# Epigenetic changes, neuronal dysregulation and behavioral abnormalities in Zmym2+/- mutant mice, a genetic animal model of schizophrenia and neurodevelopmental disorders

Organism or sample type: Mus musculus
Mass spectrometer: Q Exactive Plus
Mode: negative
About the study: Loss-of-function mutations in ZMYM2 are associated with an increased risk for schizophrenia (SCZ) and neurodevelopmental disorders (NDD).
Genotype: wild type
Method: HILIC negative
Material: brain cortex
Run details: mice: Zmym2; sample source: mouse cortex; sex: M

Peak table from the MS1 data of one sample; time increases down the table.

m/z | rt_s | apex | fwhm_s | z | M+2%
73.030 | 465 | 3.4e5 | 2 | - | -
133.014 | 465 | 1.8e5 | 3 | 1 | -
78.959 | 466 | 4.1e5 | 5 | - | -
96.960 | 466 | 1.4e5 | 6 | - | -
94.981 | 466 | 1.2e6 | 2 | - | -
96.976 | 466 | 2.1e5 | 3 | - | -
130.087 | 466 | 1.7e5 | 3 | - | -
73.030 | 467 | 3.3e5 | 4 | - | -
130.087 | 468 | 1.7e5 | 4 | - | -
123.991 | 469 | 1.5e5 | 2 | - | -
139.015 | 470 | 7.4e5 | 4 | - | -
122.976 | 470 | 5.0e5 | 5 | - | -
173.009 | 470 | 4.3e5 | 11 | - | -
133.014 | 470 | 1.8e5 | 6 | - | -
73.030 | 471 | 3.3e5 | 5 | - | -
234.922 | 471 | 1.4e5 | 37 | - | -
96.976 | 471 | 2.3e5 | 8 | - | -
173.958 | 471 | 1.0e6 | 9 | - | -
76.970 | 472 | 1.3e6 | 4 | - | -
94.981 | 472 | 1.2e6 | 1 | - | -
233.924 | 472 | 2.1e5 | 37 | - | -
130.087 | 472 | 1.6e5 | 1 | - | -
122.976 | 472 | 4.7e5 | 1 | - | -
123.992 | 472 | 1.4e5 | 2 | - | -
78.959 | 473 | 1.4e6 | 2 | - | -
94.981 | 473 | 1.2e6 | 3 | - | -
139.015 | 473 | 7.1e5 | 3 | - | -
232.925 | 473 | 1.4e6 | 41 | - | -
173.958 | 473 | 1.0e6 | 5 | - | -
292.892 | 473 | 3.1e5 | 30 | - | -
146.966 | 473 | 1.4e5 | 14 | - | -
89.024 | 474 | 1.1e6 | 16 | - | -
121.030 | 474 | 2.2e5 | 2 | - | -
130.087 | 474 | 1.8e5 | 20 | - | -
174.947 | 475 | 1.3e6 | 2 | - | -
122.976 | 475 | 5.6e5 | 2 | - | -
88.988 | 476 | 4.5e5 | 1 | - | -
73.030 | 476 | 3.1e5 | 3 | - | -
99.009 | 476 | 1.3e5 | 9 | - | -
306.077 | 477 | 2.2e5 | 2 | 1 | -
424.050 | 478 | 2.0e5 | 5 | 1 | 8
99.009 | 478 | 1.3e5 | 2 | - | -
94.981 | 478 | 1.3e6 | 7 | - | -
133.014 | 479 | 3.4e5 | 6 | 1 | -
138.971 | 479 | 2.8e5 | 12 | - | -
178.973 | 479 | 1.8e5 | 15 | - | -
295.880 | 479 | 1.8e5 | 8 | - | -
79.957 | 479 | 1.6e5 | 3 | - | -
73.029 | 479 | 2.7e5 | 1 | - | -
174.041 | 479 | 2.3e5 | 12 | - | -
155.002 | 479 | 1.9e5 | 5 | - | -
80.963 | 480 | 2.8e5 | 8 | - | -
73.029 | 481 | 2.4e5 | 1 | - | -
158.926 | 481 | 1.3e6 | 5 | - | -
122.976 | 481 | 9.6e5 | 7 | - | -
178.885 | 481 | 6.8e5 | 5 | - | -
175.947 | 481 | 4.6e5 | 9 | - | -
156.937 | 481 | 4.1e5 | 7 | - | -
235.914 | 481 | 4.0e5 | 9 | - | -
216.929 | 481 | 3.3e5 | 8 | - | -
236.911 | 481 | 2.6e5 | 9 | - | -
223.987 | 481 | 1.7e5 | 11 | - | -
466.813 | 481 | 1.4e5 | 6 | - | -
313.891 | 481 | 1.3e5 | 9 | - | -
266.968 | 481 | 1.3e5 | 4 | - | -
160.992 | 481 | 1.1e5 | 6 | - | -
314.889 | 481 | 1.1e5 | 6 | - | -
99.009 | 481 | 1.1e5 | 2 | - | -
294.881 | 481 | 9.6e5 | 9 | - | -
196.895 | 481 | 6.3e5 | 5 | - | -
155.002 | 481 | 2.1e5 | 9 | - | -
390.869 | 481 | 1.8e5 | 8 | 1 | -
328.980 | 481 | 1.2e5 | 4 | - | -
252.925 | 481 | 7.0e5 | 9 | - | -
296.870 | 481 | 6.6e5 | 4 | - | -
254.914 | 481 | 6.2e5 | 4 | - | -
330.880 | 481 | 4.8e5 | 6 | - | -
374.847 | 481 | 3.1e5 | 4 | - | -
291.031 | 481 | 2.7e5 | 6 | - | -
368.836 | 481 | 2.4e5 | 9 | - | -
128.035 | 481 | 2.4e5 | 2 | - | -
79.957 | 481 | 1.8e5 | 8 | - | -
434.813 | 481 | 1.3e5 | 3 | 1 | -
352.862 | 481 | 1.1e5 | 7 | - | -
172.992 | 482 | 6.2e5 | 4 | 1 | 7
314.880 | 482 | 5.0e5 | 5 | - | -
259.023 | 482 | 2.5e5 | 9 | - | -
476.094 | 482 | 1.9e5 | 6 | 1 | -
198.918 | 482 | 1.7e5 | 8 | - | -
229.012 | 482 | 1.5e5 | 5 | - | -
246.968 | 482 | 1.3e5 | 6 | - | -
334.880 | 482 | 1.3e5 | 4 | - | -
166.966 | 482 | 1.3e5 | 8 | - | -
305.046 | 482 | 1.2e5 | 8 | - | -
214.892 | 482 | 3.5e5 | 8 | - | -
272.870 | 482 | 1.3e5 | 14 | - | -
371.110 | 482 | 1.2e5 | 5 | - | -
98.956 | 482 | 1.9e5 | 4 | - | -
128.035 | 482 | 3.8e5 | 1 | - | -
73.030 | 482 | 2.7e5 | 3 | - | -
228.921 | 482 | 2.6e5 | 4 | - | -
163.986 | 483 | 1.6e5 | 5 | - | -
217.977 | 483 | 1.1e5 | 4 | - | -
76.970 | 483 | 7.5e5 | 2 | - | -
359.110 | 483 | 2.5e5 | 5 | 1 | -
324.946 | 483 | 2.0e5 | 9 | - | -
312.891 | 483 | 8.9e5 | 8 | - | -
372.858 | 483 | 4.6e5 | 8 | 1 | -
432.825 | 483 | 1.2e5 | 7 | 1 | -
243.062 | 483 | 2.2e5 | 5 | 1 | -
275.089 | 483 | 1.3e5 | 8 | - | -
228.958 | 483 | 1.3e5 | 6 | - | -
473.082 | 484 | 2.2e5 | 5 | - | -
229.047 | 484 | 3.6e5 | 5 | 1 | -
140.987 | 484 | 1.5e5 | 12 | - | -
94.981 | 484 | 1.2e6 | 5 | - | -
73.029 | 484 | 2.8e5 | 1 | - | -
78.957 | 484 | 1.9e5 | 5 | - | -
132.030 | 484 | 1.7e5 | 7 | - | -
78.962 | 484 | 1.5e5 | 4 | - | -
247.057 | 485 | 2.2e5 | 5 | 1 | -
210.992 | 485 | 1.3e5 | 14 | - | -
121.030 | 485 | 2.9e5 | 12 | - | -
89.024 | 486 | 1.0e6 | 2 | - | -
88.988 | 486 | 1.3e6 | 1 | - | -
96.009 | 486 | 2.6e5 | 3 | - | -
122.976 | 486 | 5.9e5 | 1 | - | -
133.014 | 486 | 3.3e5 | 10 | - | -
317.099 | 486 | 1.3e5 | 6 | 1 | -
180.982 | 486 | 4.6e5 | 20 | - | -
115.004 | 486 | 4.0e5 | 32 | - | -
73.029 | 486 | 2.8e5 | 2 | - | -
88.988 | 487 | 1.2e6 | 1 | - | -
194.906 | 487 | 7.8e5 | 16 | - | -
94.981 | 487 | 1.3e6 | 4 | - | -
99.009 | 487 | 1.4e5 | 4 | - | -
142.999 | 487 | 1.1e5 | 40 | - | -
76.970 | 487 | 9.7e5 | 3 | - | -
88.988 | 487 | 9.0e5 | 4 | - | -
122.976 | 487 | 5.5e5 | 1 | - | -
129.039 | 488 | 1.5e5 | 6 | - | -
99.009 | 488 | 1.1e5 | 2 | - | -
96.976 | 489 | 1.8e5 | 2 | - | -
96.009 | 489 | 4.3e5 | 3 | 1 | -
122.976 | 489 | 5.3e5 | 5 | - | -
123.992 | 489 | 1.5e5 | 9 | - | -
182.046 | 489 | 6.7e5 | 6 | 1 | -
139.015 | 489 | 5.9e5 | 15 | - | -
226.036 | 489 | 5.7e5 | 6 | - | -
241.083 | 489 | 2.0e5 | 6 | - | -
341.040 | 490 | 5.8e5 | 4 | 1 | 7
272.883 | 490 | 1.9e5 | 16 | - | -
325.066 | 490 | 1.1e5 | 5 | - | -
121.030 | 491 | 2.7e5 | 7 | - | -
73.030 | 491 | 3.4e5 | 4 | - | -
94.981 | 491 | 1.3e6 | 2 | - | -
195.906 | 493 | 1.4e5 | 16 | - | -
76.970 | 494 | 1.3e6 | 3 | - | -
271.057 | 494 | 1.2e5 | 5 | - | -
123.991 | 494 | 1.3e5 | 1 | - | -
99.009 | 494 | 1.2e5 | 7 | - | -
73.030 | 494 | 3.2e5 | 16 | - | -
130.087 | 495 | 1.8e5 | 5 | - | -
122.976 | 495 | 5.2e5 | 4 | - | -
116.929 | 495 | 5.5e5 | 12 | - | -
174.947 | 496 | 1.2e6 | 9 | - | -
270.935 | 496 | 1.9e5 | 45 | - | -
96.960 | 496 | 1.2e5 | 4 | - | -
123.992 | 497 | 1.3e5 | 4 | - | -
122.976 | 497 | 5.2e5 | 4 | - | -
76.970 | 498 | 1.3e6 | 2 | - | -
133.014 | 498 | 1.6e5 | 6 | - | -
94.981 | 499 | 1.4e6 | 8 | - | -
108.996 | 499 | 1.4e5 | 33 | - | -
130.087 | 499 | 1.6e5 | 3 | - | -
123.992 | 500 | 1.2e5 | 3 | - | -
99.009 | 500 | 1.1e5 | 3 | - | -
122.976 | 501 | 5.6e5 | 4 | 1 | -
139.015 | 501 | 5.4e5 | 5 | - | -
124.999 | 501 | 1.1e5 | 1 | - | -
94.981 | 502 | 1.3e6 | 2 | - | -
130.087 | 502 | 1.6e5 | 2 | - | -
124.999 | 502 | 1.2e5 | 12 | - | -
136.937 | 502 | 1.1e5 | 4 | - | -
121.030 | 503 | 1.8e5 | 3 | - | -
76.970 | 503 | 1.3e6 | 4 | - | -
94.981 | 503 | 1.2e6 | 1 | - | -
133.014 | 504 | 1.5e5 | 54 | - | -
96.960 | 504 | 1.3e5 | 5 | - | -
94.981 | 504 | 1.3e6 | 2 | - | -
123.992 | 504 | 1.1e5 | 3 | - | -
353.005 | 505 | 2.8e5 | 5 | 1 | -
76.970 | 506 | 1.2e6 | 1 | - | -
96.976 | 506 | 2.3e5 | 5 | - | -
122.976 | 506 | 5.2e5 | 1 | - | -
96.970 | 507 | 1.3e6 | 3 | - | -
76.970 | 508 | 1.2e6 | 2 | - | -
94.981 | 508 | 1.2e6 | 3 | - | -
122.976 | 508 | 5.4e5 | 2 | - | -
76.970 | 509 | 1.2e6 | 1 | - | -
